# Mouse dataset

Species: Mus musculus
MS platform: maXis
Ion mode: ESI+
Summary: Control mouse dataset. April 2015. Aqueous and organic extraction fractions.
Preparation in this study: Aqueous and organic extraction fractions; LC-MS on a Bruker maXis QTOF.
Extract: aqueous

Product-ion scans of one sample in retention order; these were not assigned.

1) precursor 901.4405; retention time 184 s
901.4455	100
231.0975	68
831.3954	29
203.1021	28
313.1862	24
129.1020	23
230.1124	22
876.4017	20
464.7164	15
742.3799	14

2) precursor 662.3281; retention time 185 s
308.1579	100
325.1857	97
129.1014	91
195.0778	68
217.0800	61
266.1486	58
212.1004	42
240.1357	41
187.0719	41
239.1578	39

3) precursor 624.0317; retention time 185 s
622.0281	100
540.0046	11
477.9882	6
558.0150	3
393.9690	3
475.9920	3
455.9857	3
413.9742	2
624.0310	2
541.0081	2

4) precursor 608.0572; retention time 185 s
129.1024	100
231.0976	58
203.1029	38
98.0583	38
183.1543	37
201.0885	37
102.0547	35
226.1217	35
313.1826	33
279.1327	32

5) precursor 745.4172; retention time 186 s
745.4182	100
253.1646	18
622.0429	16
226.1212	14
242.1140	13
258.1126	12
399.2284	11
213.0812	10
736.3254	10
259.0925	10

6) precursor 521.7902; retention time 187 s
200.1371	100
129.1026	54
141.1053	33
169.0975	31
183.1095	29
171.0760	28
227.1071	28
228.1333	27
226.1245	25
102.0512	24

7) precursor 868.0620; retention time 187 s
213.0852	100
185.0921	63
868.0648	58
843.4183	51
189.1222	33
454.2295	33
283.1748	28
129.1024	26
326.1661	26
196.0582	24

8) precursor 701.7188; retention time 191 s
169.0962	100
342.1269	73
240.1324	41
141.0995	36
241.0838	31
413.1613	25
360.1373	23
259.0912	23
213.0849	22
479.2567	20

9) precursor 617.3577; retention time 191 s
617.3576	100
540.0037	27
253.1654	20
399.2369	13
475.9938	12
129.1020	12
558.0143	10
382.2030	10
477.9865	10
115.0873	9

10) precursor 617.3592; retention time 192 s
617.3584	100
540.0027	71
393.9703	46
399.2327	35
253.1649	26
477.9865	25
351.9611	22
558.0113	22
455.9907	18
470.3031	17

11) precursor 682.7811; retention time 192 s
622.0237	100
623.0432	40
231.0937	24
110.0746	23
129.1010	22
213.0846	21
227.1045	21
586.0008	19
226.0866	17
454.2331	16

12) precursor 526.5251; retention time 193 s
129.1017	100
240.1347	69
129.0655	41
175.1150	40
110.0702	38
195.0794	38
197.1228	37
243.1344	36
171.1083	31
102.0527	30

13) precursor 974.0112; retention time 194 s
974.0107	100
413.1648	96
342.1303	95
431.1756	55
670.2875	37
758.9318	35
240.1310	33
241.0805	32
414.1639	32
360.1372	32

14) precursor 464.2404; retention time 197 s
110.0706	100
215.1387	57
454.2382	53
253.1601	46
156.0737	40
159.1089	35
159.0758	30
461.2295	30
130.0999	29
155.0814	29

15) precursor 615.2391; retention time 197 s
177.1015	100
239.1025	76
205.0956	70
120.0797	66
136.0730	52
258.1103	49
347.1336	42
185.0882	40
393.1391	39
156.0783	37

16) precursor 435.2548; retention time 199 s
199.1065	100
227.1015	92
204.1346	87
129.1015	64
185.1646	62
283.1396	50
147.1106	44
155.0801	41
414.2301	38
329.1803	31

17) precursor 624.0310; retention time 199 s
622.0291	100
540.0057	10
477.9883	5
558.0156	4
624.0328	3
393.9691	3
475.9917	3
455.9858	2
541.0076	2
415.9703	2

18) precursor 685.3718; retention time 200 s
622.0278	100
200.1030	99
425.1747	59
339.1623	49
356.1926	49
538.2572	44
243.1072	43
217.1278	43
129.0668	42
129.1032	41

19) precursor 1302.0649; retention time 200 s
1302.0596	100
844.3724	52
454.2244	33
727.2839	29
845.3615	27
326.1704	27
1243.0194	26
845.3854	24
284.1264	20
242.1482	19

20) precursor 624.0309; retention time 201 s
622.0286	100
540.0043	11
477.9893	5
558.0140	3
624.0305	3
393.9693	2
475.9917	2
413.9745	2
541.0064	2
455.9887	2

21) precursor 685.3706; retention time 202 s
622.0283	100
129.0657	54
183.1451	35
200.1026	35
200.1381	27
129.1001	26
243.1060	25
538.2584	23
623.0332	23
201.1073	22

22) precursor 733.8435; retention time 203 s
316.1127	100
227.0671	54
387.1507	44
349.2043	26
245.0772	26
288.1151	21
187.0695	16
317.1191	16
388.1506	14
286.1077	14

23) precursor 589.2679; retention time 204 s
157.1331	100
272.1720	65
136.0753	40
244.1648	38
558.0176	34
186.1270	33
185.0894	31
129.1032	29
127.0846	28
185.1261	27

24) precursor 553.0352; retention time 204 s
129.1014	100
143.1166	98
227.0668	54
217.0842	40
306.1504	38
159.0773	37
189.0884	36
240.1377	36
245.0751	34
185.0909	34

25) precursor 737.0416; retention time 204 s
316.1120	100
227.0650	55
387.1492	30
288.1191	29
143.1168	25
245.0743	22
187.0693	20
275.2050	19
248.1651	19
259.1008	19

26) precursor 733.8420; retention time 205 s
316.1105	100
387.1485	47
227.0639	43
245.0742	34
349.2045	28
288.1175	27
129.1019	24
644.0147	21
217.0804	18
388.1531	18

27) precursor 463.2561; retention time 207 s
169.1324	100
217.1347	74
120.0798	63
219.1310	47
116.0723	43
129.0989	41
332.1643	35
285.0746	27
201.1225	26
173.1267	26

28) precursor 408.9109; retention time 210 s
129.1016	100
186.1252	64
143.1182	50
267.1807	49
120.0807	43
301.1459	41
199.1060	37
227.1010	35
204.1318	30
215.1361	28

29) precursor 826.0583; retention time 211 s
258.1084	100
187.1043	59
294.1802	52
143.0762	51
345.1341	50
755.3945	50
136.0754	49
212.1060	49
757.6855	48
422.2468	47

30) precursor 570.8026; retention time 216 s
129.1017	100
226.1185	20
244.1302	20
213.0854	18
240.1339	15
120.0782	12
275.2085	12
215.1385	10
344.1248	9
185.0917	9
